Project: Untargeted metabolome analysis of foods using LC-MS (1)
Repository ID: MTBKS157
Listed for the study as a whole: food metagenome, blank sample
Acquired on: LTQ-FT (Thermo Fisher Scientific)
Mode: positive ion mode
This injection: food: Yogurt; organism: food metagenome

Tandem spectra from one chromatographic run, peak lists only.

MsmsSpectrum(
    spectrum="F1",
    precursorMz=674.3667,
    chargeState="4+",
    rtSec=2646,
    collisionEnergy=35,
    msms=[(1998.2698,70),(1994.1062,40),(1978.3688,26),(952.7354,22),(827.1779,68),(794.8543,1000),(789.0941,32),(771.7018,22),(734.1719,27),(666.0162,52),(661.6108,27),(656.4355,63),(644.4136,20),(613.4156,65),(543.2618,36),(526.2307,36),(314.1810,38),(296.1577,32)]
)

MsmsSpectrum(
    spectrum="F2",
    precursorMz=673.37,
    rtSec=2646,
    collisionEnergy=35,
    msms=[(656.3027,46),(655.4305,1000),(638.2275,94),(542.2420,570),(525.2506,602),(524.5540,247),(514.3621,29),(497.2460,116),(496.5211,24),(443.3614,142),(426.0622,363),(359.2993,25),(315.1010,70),(297.1620,31)]
)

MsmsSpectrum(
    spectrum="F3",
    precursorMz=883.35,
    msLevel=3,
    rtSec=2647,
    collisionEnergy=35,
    msms=[(868.6425,207),(845.9074,207),(845.1745,314),(834.9577,194),(834.1176,1000),(829.0657,135),(828.0930,180),(813.3298,286),(807.3528,123),(804.2473,263),(790.6915,572),(784.8702,228),(781.6363,139),(780.8944,161),(775.6513,121),(770.5781,295),(757.8926,168),(751.7022,175),(729.8797,264),(673.5612,203),(576.5888,124),(573.4253,105)]
)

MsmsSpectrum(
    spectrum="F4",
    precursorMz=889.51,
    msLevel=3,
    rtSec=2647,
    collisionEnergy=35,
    msms=[(880.7665,268),(856.9611,486),(850.9897,389),(847.0178,340),(846.3810,624),(840.9279,364),(839.8624,512),(834.7911,543),(819.8699,284),(813.7102,444),(804.9872,253),(803.8323,455),(798.8414,496),(797.2290,1000),(796.5060,882),(772.1280,389),(711.0351,332),(684.5370,486),(582.7142,356),(548.2659,291),(527.4260,251),(278.3743,300)]
)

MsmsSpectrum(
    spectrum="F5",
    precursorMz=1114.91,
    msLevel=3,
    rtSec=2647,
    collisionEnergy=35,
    msms=[(1097.7141,112),(1096.5052,209),(1088.3679,265),(1078.4590,1000),(1071.3091,87),(1066.0061,130),(1056.6104,940),(1052.4315,125),(1045.3059,184),(1039.7069,175),(1024.7122,319),(1021.1251,101),(1013.4521,165),(985.6460,92),(930.9788,87),(882.7129,89),(881.3091,150),(873.2628,113),(844.6951,359),(746.6306,95),(708.3947,335),(690.3411,87)]
)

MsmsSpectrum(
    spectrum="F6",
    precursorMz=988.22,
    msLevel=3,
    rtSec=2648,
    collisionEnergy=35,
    msms=[(974.6268,221),(970.7416,1000),(965.7963,640),(956.7471,170),(936.0599,293),(934.6454,240),(931.3451,189),(906.8584,403),(897.6910,79),(874.8214,131),(860.3138,362),(848.2740,644),(757.5747,341),(689.3330,208),(679.9232,295),(662.6690,372),(628.1583,299),(609.4071,136),(502.2313,194),(408.1180,255),(340.3860,113),(337.4409,312)]
)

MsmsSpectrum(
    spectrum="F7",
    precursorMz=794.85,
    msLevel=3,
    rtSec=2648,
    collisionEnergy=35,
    msms=[(785.4224,271),(783.1136,280),(779.6602,161),(777.3732,231),(759.7554,56),(757.6349,207),(756.7975,220),(724.8052,832),(719.0342,1000),(713.7692,71),(710.1812,115),(709.5359,89),(687.4183,102),(681.9019,182),(649.6015,91),(597.0208,57),(478.2592,251),(461.2723,72),(392.3849,56),(365.2010,124),(347.1606,164),(251.2903,62)]
)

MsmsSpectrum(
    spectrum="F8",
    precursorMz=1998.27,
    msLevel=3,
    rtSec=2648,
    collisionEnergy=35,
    msms=[(1994.3560,206),(1993.5461,135),(1988.7715,469),(1987.5481,83),(1985.9412,71),(1985.2529,231),(1983.1409,196),(1977.1641,323),(1968.3181,66),(1965.0625,70),(1955.3389,473),(1944.4866,123),(1942.2385,178),(1922.2812,155),(1917.6694,64),(1913.8784,120),(1909.7593,99),(1891.6184,1000),(1886.3599,115),(1854.6011,90),(1809.2292,99),(1780.6555,67)]
)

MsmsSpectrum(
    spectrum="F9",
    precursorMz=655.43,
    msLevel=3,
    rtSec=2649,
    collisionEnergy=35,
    msms=[(638.4699,68),(637.4457,130),(524.3979,1000),(496.4214,109),(425.2333,612),(341.3675,31),(297.2404,279),(269.1774,57)]
)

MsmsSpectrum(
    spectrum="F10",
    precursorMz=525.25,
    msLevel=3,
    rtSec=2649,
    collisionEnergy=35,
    msms=[(507.3530,69),(506.2681,33),(497.2692,328),(496.4330,115),(480.1655,36),(426.1459,1000),(425.3349,166),(315.1289,23),(298.2213,26),(297.2426,38)]
)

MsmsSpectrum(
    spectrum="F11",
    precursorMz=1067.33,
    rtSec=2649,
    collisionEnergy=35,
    msms=[(1050.8496,137),(1043.6545,113),(1038.4468,469),(1024.2581,161),(1023.5293,142),(980.7104,438),(935.6133,95),(871.7980,379),(858.7966,95),(823.3721,1000),(822.6737,156),(709.3748,148),(678.6854,59)]
)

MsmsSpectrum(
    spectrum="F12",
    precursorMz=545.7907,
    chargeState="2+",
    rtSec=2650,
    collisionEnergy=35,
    msms=[(959.4908,61),(812.5143,357),(741.4713,126),(688.4091,23),(613.4714,61),(536.8508,94),(528.0919,40),(522.8088,21),(480.2795,1000),(478.3599,29),(471.4678,52),(466.3091,78),(457.7766,20),(406.7659,134),(403.3719,26),(350.1646,26),(279.2245,35)]
)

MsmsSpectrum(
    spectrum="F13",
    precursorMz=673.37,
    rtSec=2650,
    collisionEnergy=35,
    msms=[(656.3806,61),(655.4454,1000),(638.4076,70),(542.3698,662),(525.2829,582),(524.4882,232),(514.3210,26),(497.1595,115),(443.2968,141),(426.2945,345),(359.2517,32),(341.2340,22),(315.2095,66),(297.1961,33)]
)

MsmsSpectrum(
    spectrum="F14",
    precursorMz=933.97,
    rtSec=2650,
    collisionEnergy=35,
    msms=[(915.5040,139),(912.5364,57),(894.2736,51),(892.1786,61),(890.5681,106),(889.7127,560),(889.0684,106),(883.7836,1000),(883.1243,138),(878.7019,48),(874.2407,81),(871.5876,62),(856.5956,308),(850.3828,72),(840.9853,119),(840.1204,110),(827.8264,52),(743.6342,51),(742.7690,280),(659.3364,110),(641.5679,121),(640.5503,263)]
)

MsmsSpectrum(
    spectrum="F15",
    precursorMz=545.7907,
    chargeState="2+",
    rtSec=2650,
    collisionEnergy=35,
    msms=[(959.5526,48),(813.5385,75),(812.5060,243),(742.4866,31),(741.4720,91),(688.4116,23),(613.4518,49),(536.9228,137),(528.0597,28),(480.4388,1000),(478.3177,24),(471.8915,48),(471.2464,22),(466.4468,72),(406.9709,103),(403.4030,21),(279.1793,42)]
)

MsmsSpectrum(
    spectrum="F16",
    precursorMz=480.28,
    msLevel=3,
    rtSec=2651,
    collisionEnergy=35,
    msms=[(471.9290,254),(471.3178,520),(466.3166,1000),(462.6568,117),(457.6028,167),(444.8260,68),(442.3626,845),(424.8358,39),(423.8216,256),(416.2492,163),(414.8616,597),(406.8229,72),(405.7081,196),(402.2664,200),(397.1963,26),(391.7053,220),(383.1346,78),(359.6959,59),(357.2959,127),(342.1457,46),(326.4798,34),(247.1134,27)]
)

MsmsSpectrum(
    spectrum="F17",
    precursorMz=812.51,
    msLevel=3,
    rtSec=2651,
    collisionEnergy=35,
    msms=[(795.5645,66),(784.5717,1000),(741.6492,71)]
)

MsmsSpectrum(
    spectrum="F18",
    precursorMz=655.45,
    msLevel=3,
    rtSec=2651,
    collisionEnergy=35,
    msms=[(638.5001,114),(637.3476,149),(542.3214,33),(524.2589,1000),(496.4680,117),(425.2414,651),(341.3137,28),(297.1163,235),(269.2190,56)]
)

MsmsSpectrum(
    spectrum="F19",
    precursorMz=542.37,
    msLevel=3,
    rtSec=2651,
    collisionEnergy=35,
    msms=[(525.3876,762),(524.3246,1000),(514.3161,90),(497.3072,22),(496.5965,71),(443.3079,262),(426.2740,250),(425.3524,102),(414.2661,48),(315.2366,117),(298.2523,34),(297.1998,86),(228.0305,35)]
)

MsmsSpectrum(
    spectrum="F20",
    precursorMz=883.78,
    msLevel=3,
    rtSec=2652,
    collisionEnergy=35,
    msms=[(869.4380,95),(868.7687,304),(862.6109,56),(845.8860,344),(844.4780,46),(835.1068,175),(834.4814,1000),(830.6368,118),(818.5594,100),(817.1722,32),(813.5828,284),(807.5464,104),(790.7595,161),(752.3478,24),(736.4832,64),(735.8398,88),(702.4571,55),(674.4276,40),(671.9901,46),(517.4778,50),(463.3937,28),(394.1941,25)]
)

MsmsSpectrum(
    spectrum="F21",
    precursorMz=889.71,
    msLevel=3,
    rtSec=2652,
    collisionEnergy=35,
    msms=[(874.5833,59),(855.8989,204),(852.2652,192),(851.2261,509),(841.5370,129),(840.8350,131),(840.0397,493),(836.4279,93),(834.3660,222),(831.5285,90),(819.6077,342),(810.4120,139),(796.9634,182),(790.6740,1000),(760.4250,79),(643.5573,153),(577.1682,71),(565.8201,143),(542.5338,100),(527.3585,149),(410.9824,83),(377.4202,80)]
)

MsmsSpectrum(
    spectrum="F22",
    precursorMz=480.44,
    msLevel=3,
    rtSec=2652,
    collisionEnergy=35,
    msms=[(472.3817,52),(471.5413,1000),(467.3825,28),(466.4106,858),(462.8085,61),(457.5815,183),(442.9741,176),(442.3546,435),(432.0209,27),(424.7272,58),(423.8830,345),(416.3176,149),(414.9954,689),(406.8734,162),(405.8622,102),(402.4669,109),(397.3119,49),(391.9576,302),(383.6987,31),(360.0803,45),(357.3889,132),(339.3427,34)]
)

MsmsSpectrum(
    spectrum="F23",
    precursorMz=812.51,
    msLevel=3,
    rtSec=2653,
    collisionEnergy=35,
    msms=[(795.5414,85),(785.3972,26),(784.4859,1000),(768.5641,20),(741.4536,81)]
)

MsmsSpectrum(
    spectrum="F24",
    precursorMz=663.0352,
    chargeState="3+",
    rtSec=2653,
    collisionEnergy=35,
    msms=[(1985.4026,33),(1972.8529,167),(1971.9617,42),(1962.6913,150),(1948.0751,83),(1927.6478,34),(1903.2430,32),(929.7764,35),(928.8310,974),(872.2710,967),(836.3463,46),(798.6989,260),(763.5815,32),(762.9764,49),(698.9760,46),(620.5409,37),(619.5616,1000),(610.2239,44),(594.1511,46),(581.8709,356),(572.5913,39),(532.8155,54)]
)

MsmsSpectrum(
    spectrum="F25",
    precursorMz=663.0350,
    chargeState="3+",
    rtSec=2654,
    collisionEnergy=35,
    msms=[(1987.2025,26),(1972.5187,39),(1945.1342,25),(1941.5353,21),(1898.7260,32),(935.6080,28),(928.6793,941),(879.0228,25),(872.1475,962),(844.8432,22),(836.1074,25),(801.5231,21),(798.5822,243),(779.4982,39),(762.9854,70),(699.0530,56),(651.3892,24),(619.4744,1000),(593.8981,38),(581.7134,272),(532.8083,73)]
)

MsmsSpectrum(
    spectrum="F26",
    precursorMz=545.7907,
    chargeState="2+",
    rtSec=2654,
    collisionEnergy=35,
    msms=[(959.6021,78),(812.4997,406),(741.5188,129),(688.4736,37),(613.3990,55),(536.8174,136),(528.0795,68),(522.7433,30),(480.9278,22),(480.2878,1000),(478.2577,27),(471.4690,72),(466.2764,71),(457.7804,21),(406.8301,160),(403.3645,29),(350.2572,32),(279.1156,36)]
)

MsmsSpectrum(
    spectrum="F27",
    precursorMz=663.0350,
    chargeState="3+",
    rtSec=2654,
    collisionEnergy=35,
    msms=[(1987.6049,23),(1983.3553,50),(1982.5126,23),(1964.6940,23),(1937.1635,30),(1869.9359,56),(929.6507,157),(928.8814,707),(873.1641,132),(872.3403,693),(836.2379,43),(799.6143,36),(798.8019,140),(763.3474,58),(699.2663,48),(651.5258,23),(624.2936,25),(620.9287,25),(619.6894,1000),(610.2857,28),(582.0034,326),(533.3463,37)]
)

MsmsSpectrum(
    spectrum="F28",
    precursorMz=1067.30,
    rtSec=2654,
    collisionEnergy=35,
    msms=[(1049.3499,212),(1048.6981,706),(976.5914,87),(962.0530,1000),(881.6349,108),(801.9570,72),(794.4780,275),(711.7313,79),(583.1813,72)]
)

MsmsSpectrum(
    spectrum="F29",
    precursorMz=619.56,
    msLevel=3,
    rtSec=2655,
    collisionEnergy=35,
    msms=[(610.2558,464),(604.9329,98),(595.8004,301),(593.6015,78),(586.6364,1000),(581.6870,142),(580.8437,171),(566.2673,43),(565.3048,77),(559.5240,153),(549.9288,51),(548.7501,44),(548.0305,43),(543.4821,58),(536.5099,92),(532.7239,117),(519.3878,134),(445.3586,98),(410.4036,38),(321.8423,51),(299.1218,151),(260.9153,39)]
)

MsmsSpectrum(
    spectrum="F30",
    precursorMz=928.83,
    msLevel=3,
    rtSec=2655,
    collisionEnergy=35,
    msms=[(920.7043,164),(919.8120,550),(914.7290,1000),(910.7957,546),(905.9977,207),(890.6870,319),(888.5666,272),(879.1199,795),(872.8229,303),(871.1872,267),(870.2543,271),(862.8925,250),(855.0675,371),(829.2392,372),(799.1415,464),(798.4561,722),(790.1719,234),(789.5462,175),(779.4414,191),(762.0399,353),(649.5016,193),(642.4457,213)]
)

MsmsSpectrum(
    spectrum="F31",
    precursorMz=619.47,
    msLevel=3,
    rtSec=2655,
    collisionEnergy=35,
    msms=[(614.6591,41),(610.1039,605),(607.8228,116),(604.4924,183),(595.7889,123),(586.4390,1000),(581.8823,161),(580.6419,170),(575.7961,172),(570.4291,116),(565.0568,265),(562.7956,286),(559.7176,68),(532.9827,123),(531.4567,58),(528.9054,67),(519.2704,73),(483.9175,84),(430.8346,39),(410.4352,59),(299.4223,130),(261.2065,64)]
)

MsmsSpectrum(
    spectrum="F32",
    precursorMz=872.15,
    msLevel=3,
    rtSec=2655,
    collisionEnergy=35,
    msms=[(863.1800,909),(857.9797,862),(855.6643,186),(854.6010,238),(849.1935,381),(834.1350,303),(823.4361,481),(822.4216,243),(816.6661,233),(814.1219,285),(787.2322,211),(772.4686,234),(767.0009,219),(763.1241,235),(758.8102,208),(757.6644,454),(742.1707,1000),(698.8997,221),(683.3380,249),(642.3484,203),(628.4678,215),(517.3970,215)]
)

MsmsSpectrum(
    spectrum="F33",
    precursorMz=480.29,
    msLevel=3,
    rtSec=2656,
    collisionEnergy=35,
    msms=[(471.4822,1000),(466.3289,733),(462.8270,23),(457.7249,166),(442.3690,684),(424.7325,45),(423.8236,247),(416.3851,162),(414.8798,629),(406.8585,192),(405.7697,143),(402.3527,90),(397.1690,33),(391.7908,226),(383.0399,30),(366.6630,30),(359.7964,44),(357.2502,108),(341.8092,29),(327.8423,28),(271.4234,22),(246.8164,22)]
)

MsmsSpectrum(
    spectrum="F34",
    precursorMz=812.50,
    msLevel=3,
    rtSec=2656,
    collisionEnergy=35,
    msms=[(795.5566,30),(784.5218,1000),(767.4778,36),(741.6437,74)]
)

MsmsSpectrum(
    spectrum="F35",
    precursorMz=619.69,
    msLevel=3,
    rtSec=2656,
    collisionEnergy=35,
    msms=[(610.2345,427),(604.9892,55),(604.3539,52),(601.0854,41),(592.8285,33),(586.6609,1000),(585.0684,32),(582.0784,123),(580.8176,37),(565.2661,73),(563.2125,110),(557.4634,38),(550.5690,63),(549.7379,50),(515.1994,61),(510.5068,33),(484.3079,46),(412.0352,33),(339.2400,36),(299.3999,45),(261.0193,77),(233.1377,34)]
)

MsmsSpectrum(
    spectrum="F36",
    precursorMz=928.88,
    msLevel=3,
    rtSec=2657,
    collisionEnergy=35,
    msms=[(920.0436,274),(915.2985,357),(914.4528,217),(911.9352,303),(911.1508,535),(905.9279,271),(898.7788,203),(890.8949,228),(888.5901,204),(879.1534,436),(872.3727,520),(863.4803,527),(855.3398,314),(844.0705,365),(829.6483,213),(829.0391,204),(819.7980,319),(798.9003,1000),(789.5430,541),(771.3317,215),(699.0347,231),(649.8673,202)]
)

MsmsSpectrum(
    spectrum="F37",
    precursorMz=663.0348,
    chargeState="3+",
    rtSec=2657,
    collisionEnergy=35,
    msms=[(1985.5355,28),(1982.1365,46),(1974.4280,47),(1919.8473,23),(1831.8837,29),(935.8525,31),(928.8195,916),(873.3806,27),(872.2905,892),(836.2288,23),(798.6880,230),(779.7960,23),(763.6086,22),(762.9855,47),(699.6519,24),(698.9781,38),(619.5839,1000),(610.2988,22),(593.9238,37),(581.8332,301),(572.4000,23),(532.7833,49)]
)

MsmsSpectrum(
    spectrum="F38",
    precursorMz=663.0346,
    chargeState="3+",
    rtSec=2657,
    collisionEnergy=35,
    msms=[(1989.5739,89),(1987.0502,32),(1983.7034,37),(1972.1086,26),(1963.6866,27),(1917.2281,35),(928.6845,880),(872.1802,886),(845.0531,32),(836.0687,31),(801.5986,31),(799.1813,34),(798.5135,207),(763.0402,97),(699.1353,42),(624.1744,26),(619.4805,1000),(613.5130,32),(593.9326,49),(581.7283,309),(572.4117,31),(532.7042,49)]
)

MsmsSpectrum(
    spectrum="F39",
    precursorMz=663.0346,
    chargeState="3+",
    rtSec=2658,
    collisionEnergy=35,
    msms=[(1969.1321,20),(1964.0012,32),(1922.3497,40),(1906.4802,28),(929.6800,114),(928.8535,611),(873.1236,141),(872.2986,603),(799.5442,26),(798.7668,177),(779.7404,21),(763.3525,103),(699.1318,30),(619.6944,1000),(594.1417,42),(581.9619,262),(572.8203,32),(532.9504,34)]
)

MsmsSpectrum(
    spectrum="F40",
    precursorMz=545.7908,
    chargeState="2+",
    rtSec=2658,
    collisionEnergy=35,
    msms=[(959.5351,67),(812.5059,375),(741.4631,105),(688.3928,29),(613.4888,55),(536.9039,112),(528.0183,41),(522.8495,31),(480.3011,1000),(478.3430,33),(471.5594,56),(466.2397,100),(406.7597,149),(403.2514,31),(350.2334,28),(279.2201,38)]
)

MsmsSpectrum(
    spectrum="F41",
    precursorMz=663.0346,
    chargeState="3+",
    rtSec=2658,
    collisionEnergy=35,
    msms=[(1982.3575,22),(1972.6849,42),(1968.5106,43),(1964.7296,48),(1960.2375,89),(1940.9254,31),(929.7545,257),(928.9946,525),(873.3056,265),(872.4301,598),(845.3076,26),(799.6422,55),(798.8696,100),(779.9901,25),(764.0754,23),(763.2766,42),(699.3237,31),(651.3921,38),(648.2392,28),(619.8401,1000),(582.1091,311),(532.9034,24)]
)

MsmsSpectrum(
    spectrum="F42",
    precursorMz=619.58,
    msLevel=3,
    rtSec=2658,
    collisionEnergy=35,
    msms=[(610.1855,911),(600.1047,87),(598.4037,107),(596.1494,139),(594.5159,146),(593.2059,133),(586.6459,1000),(581.9755,274),(580.6700,296),(575.1328,100),(570.6937,130),(565.1280,541),(563.0927,426),(557.4827,99),(550.1932,130),(532.7574,478),(486.5676,122),(445.3986,87),(442.5024,96),(412.4334,194),(299.3151,119),(233.0165,106)]
)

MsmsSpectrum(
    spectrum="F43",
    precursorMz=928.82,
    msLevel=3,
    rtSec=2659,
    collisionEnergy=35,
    msms=[(919.8063,339),(915.2990,477),(914.5018,1000),(911.2648,693),(906.6043,371),(905.5682,346),(890.5593,165),(888.4810,498),(879.1918,531),(872.0537,221),(870.8679,402),(865.2802,190),(864.2420,282),(829.0901,373),(819.4615,198),(798.4930,416),(779.6868,350),(757.5575,192),(730.9727,193),(649.4673,149),(559.5002,213),(412.5096,149)]
)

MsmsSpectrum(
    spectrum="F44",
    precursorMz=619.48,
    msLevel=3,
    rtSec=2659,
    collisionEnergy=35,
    msms=[(610.1273,231),(607.8032,72),(605.6456,95),(595.6465,215),(594.2964,274),(593.0411,117),(587.7819,66),(587.1125,61),(586.4245,1000),(581.6002,184),(580.4747,226),(565.2505,392),(562.8868,298),(559.6127,84),(557.2548,58),(549.7106,171),(519.7115,50),(508.7579,49),(444.6907,102),(379.2538,80),(299.2082,100),(261.1818,66)]
)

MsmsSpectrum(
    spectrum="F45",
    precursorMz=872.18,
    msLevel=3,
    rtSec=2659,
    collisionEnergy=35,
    msms=[(863.1754,730),(858.0906,1000),(855.6374,220),(854.4061,344),(849.3300,327),(836.3907,215),(834.2656,374),(823.6241,154),(822.6376,578),(814.9177,177),(813.5009,289),(807.9489,368),(806.9736,353),(774.0953,156),(772.3759,276),(763.1450,166),(758.3288,158),(757.6494,150),(749.3499,149),(733.0505,370),(723.1039,220),(681.7217,153)]
)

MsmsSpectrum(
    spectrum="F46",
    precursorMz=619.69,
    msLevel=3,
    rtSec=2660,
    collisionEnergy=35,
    msms=[(610.2048,304),(605.1877,152),(595.7090,121),(586.5765,1000),(581.7978,355),(580.8964,114),(577.5110,58),(575.9459,61),(565.4509,50),(560.4616,44),(553.9495,58),(532.4911,156),(529.6287,52),(519.4060,45),(515.3533,47),(509.3805,48),(504.7278,46),(504.1066,47),(495.0219,58),(484.0022,47),(412.4112,56),(299.0529,44)]
)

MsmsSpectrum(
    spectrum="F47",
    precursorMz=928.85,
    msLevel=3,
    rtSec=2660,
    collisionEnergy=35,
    msms=[(919.9926,245),(915.1258,522),(914.4843,140),(911.5148,407),(906.4410,277),(893.3710,137),(891.0793,283),(890.1020,196),(888.5019,158),(879.2599,243),(872.9645,306),(871.9921,299),(870.8973,243),(855.1271,565),(829.0763,283),(819.7664,193),(798.9643,1000),(789.4499,319),(779.9982,221),(758.8361,214),(757.4391,140),(749.6374,138)]
)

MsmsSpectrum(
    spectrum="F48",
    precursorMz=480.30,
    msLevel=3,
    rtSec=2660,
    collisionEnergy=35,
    msms=[(472.5338,34),(471.4271,1000),(466.3091,931),(462.8290,91),(457.6147,157),(442.4706,717),(433.0343,40),(424.9164,83),(423.7749,286),(416.3176,165),(414.8923,529),(406.8165,296),(405.7604,119),(402.3684,162),(397.9997,35),(397.3157,58),(391.7112,405),(383.2724,38),(375.3080,29),(366.1675,43),(359.7542,118),(357.3332,120)]
)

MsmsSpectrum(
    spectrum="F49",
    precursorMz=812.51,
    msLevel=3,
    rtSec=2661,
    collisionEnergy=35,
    msms=[(795.3619,51),(784.5748,1000),(741.3973,89)]
)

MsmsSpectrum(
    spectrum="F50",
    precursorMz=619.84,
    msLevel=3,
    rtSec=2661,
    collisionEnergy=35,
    msms=[(610.3215,434),(604.7822,69),(596.4943,66),(594.3892,123),(593.3265,75),(587.5543,90),(586.7380,1000),(582.9976,58),(581.8353,249),(580.8463,120),(576.3142,126),(571.2703,64),(570.4003,167),(565.8144,99),(565.2070,178),(562.8469,121),(550.7599,59),(532.5757,98),(494.3806,103),(420.0164,70),(299.1996,95),(261.1755,97)]
)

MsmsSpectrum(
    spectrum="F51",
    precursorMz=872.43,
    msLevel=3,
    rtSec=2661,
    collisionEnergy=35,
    msms=[(863.3756,654),(859.1788,214),(858.3707,1000),(855.5106,248),(854.6354,315),(850.0109,583),(837.1059,215),(834.4332,566),(824.4539,204),(823.3358,401),(822.5771,309),(816.8392,271),(815.0700,304),(813.8422,285),(767.4416,528),(763.6388,269),(758.6474,272),(757.7066,300),(742.1937,967),(699.0323,296),(692.9799,302),(628.3519,334)]
)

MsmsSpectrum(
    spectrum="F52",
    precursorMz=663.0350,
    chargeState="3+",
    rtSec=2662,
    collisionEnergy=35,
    msms=[(1975.1974,101),(1971.7268,120),(1967.7413,36),(1951.0765,67),(1871.7008,65),(928.8245,987),(873.2067,44),(872.2680,1000),(845.5506,22),(836.1555,23),(799.2040,103),(798.5480,155),(763.5915,45),(762.9284,35),(698.9525,34),(651.3972,31),(620.4572,22),(619.5499,991),(610.2273,30),(593.9674,55),(581.8586,317),(532.7626,66)]
)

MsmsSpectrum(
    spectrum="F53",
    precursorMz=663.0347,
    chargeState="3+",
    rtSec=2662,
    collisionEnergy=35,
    msms=[(1987.8177,47),(1975.3246,25),(1970.8850,24),(1960.7177,23),(928.6624,788),(921.1762,23),(879.1666,41),(873.1607,23),(872.1497,1000),(844.9985,25),(836.0913,29),(801.6252,25),(799.3207,29),(798.4988,187),(763.0480,84),(699.0037,31),(624.3355,35),(619.4885,965),(613.6018,29),(593.9261,35),(581.7706,300),(532.7427,63)]
)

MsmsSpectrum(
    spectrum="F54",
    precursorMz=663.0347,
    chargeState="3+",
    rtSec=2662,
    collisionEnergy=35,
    msms=[(1988.1171,115),(1986.0042,68),(1982.2913,39),(1974.0052,29),(1968.9417,35),(1954.1633,64),(1944.6174,84),(1935.2952,37),(929.6127,109),(928.9044,710),(873.1477,133),(872.3416,725),(799.5668,26),(798.7833,161),(763.2623,80),(699.6821,24),(699.0389,32),(651.4960,25),(619.6462,1000),(594.0831,36),(581.9695,280),(532.9390,73)]
)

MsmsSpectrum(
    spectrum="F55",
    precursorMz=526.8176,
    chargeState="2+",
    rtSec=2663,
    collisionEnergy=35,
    msms=[(921.5956,36),(799.6458,36),(712.5162,104),(711.4803,422),(643.3795,28),(518.0330,110),(503.8444,38),(461.4527,1000),(447.4639,219),(410.3943,37),(404.9492,169),(342.2606,114),(211.0842,39)]
)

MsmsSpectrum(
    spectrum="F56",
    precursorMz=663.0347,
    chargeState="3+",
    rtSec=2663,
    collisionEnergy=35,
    msms=[(1986.9138,22),(1975.2692,37),(1946.3148,22),(1929.3761,21),(929.7553,268),(928.9299,658),(873.1904,268),(872.3718,648),(799.1683,109),(798.5173,59),(764.1055,31),(763.2421,85),(699.2624,46),(619.8704,1000),(619.2577,115),(613.7787,27),(594.1437,30),(582.2018,297),(581.5649,31),(572.5828,24),(533.0010,23)]
)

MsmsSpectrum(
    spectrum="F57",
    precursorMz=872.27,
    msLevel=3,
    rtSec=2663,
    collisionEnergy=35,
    msms=[(863.3629,1000),(858.2252,683),(855.5967,320),(854.4221,797),(849.1490,401),(836.6155,342),(834.2422,456),(822.6021,568),(813.9689,215),(808.4484,220),(806.5286,259),(772.5820,660),(766.9453,205),(758.5788,227),(749.2543,205),(742.5462,994),(741.9084,376),(733.1478,316),(723.3444,466),(709.0107,222),(693.2156,185),(628.4128,257)]
)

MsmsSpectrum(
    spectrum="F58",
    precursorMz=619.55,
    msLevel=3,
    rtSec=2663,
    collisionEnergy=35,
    msms=[(610.1987,459),(608.0507,51),(604.8598,206),(595.7645,81),(593.9359,108),(586.6064,1000),(582.1860,55),(581.4756,45),(580.6886,293),(576.7141,84),(570.3759,80),(567.2714,47),(565.3425,395),(562.7889,103),(560.6251,43),(533.1329,77),(531.5872,42),(520.1027,56),(519.3348,64),(412.3973,48),(299.1279,54),(281.4542,52)]
)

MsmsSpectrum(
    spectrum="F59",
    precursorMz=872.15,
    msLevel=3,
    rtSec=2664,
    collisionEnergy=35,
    msms=[(863.7536,125),(863.1336,1000),(859.0276,106),(858.0014,280),(855.7003,168),(854.7614,453),(849.3974,585),(838.6161,116),(822.6364,356),(813.9484,377),(810.3145,99),(807.0608,173),(797.4511,100),(787.0380,367),(772.4942,243),(757.5098,465),(742.6832,108),(741.8763,628),(733.2529,295),(709.0834,138),(649.4717,167),(628.6577,162)]
)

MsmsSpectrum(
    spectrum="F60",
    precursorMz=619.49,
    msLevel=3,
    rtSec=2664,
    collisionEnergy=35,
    msms=[(610.1846,315),(595.6074,295),(586.4622,1000),(583.9180,68),(581.4713,160),(580.6707,219),(575.7949,112),(570.3783,81),(565.1316,226),(562.8077,84),(549.8764,97),(548.0737,66),(539.2529,260),(532.8724,98),(475.8300,58),(444.6591,77),(428.8213,47),(412.3758,47),(341.5376,57),(299.1519,92),(289.0593,49),(281.3342,87)]
)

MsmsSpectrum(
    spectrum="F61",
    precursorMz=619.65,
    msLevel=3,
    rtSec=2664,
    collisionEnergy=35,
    msms=[(610.8569,140),(610.1393,379),(605.0939,93),(604.4811,123),(593.8283,76),(593.0142,98),(587.2068,57),(586.5406,1000),(582.0391,132),(581.4081,75),(580.7036,140),(576.2904,66),(570.5931,132),(565.7853,137),(565.1049,59),(562.9861,169),(559.2514,76),(549.9085,81),(532.8217,174),(519.2806,68),(299.2588,60),(281.4008,61)]
)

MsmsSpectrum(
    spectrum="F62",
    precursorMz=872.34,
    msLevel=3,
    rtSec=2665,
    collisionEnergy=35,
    msms=[(863.7984,332),(862.9846,456),(858.3094,640),(855.8030,262),(855.0842,342),(849.8923,381),(837.1547,210),(836.3792,418),(834.1203,264),(822.8658,735),(817.0822,276),(808.3134,426),(807.3370,218),(778.4014,416),(763.3907,212),(758.2798,229),(757.6212,383),(754.5289,204),(742.3589,1000),(733.2054,315),(628.4500,447),(593.3875,202)]
)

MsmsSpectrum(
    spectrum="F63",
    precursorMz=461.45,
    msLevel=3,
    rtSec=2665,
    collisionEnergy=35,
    msms=[(452.3453,82),(447.4558,1000),(412.8478,20),(411.8007,79),(410.3722,44),(404.8462,330),(384.3568,35),(211.1232,33)]
)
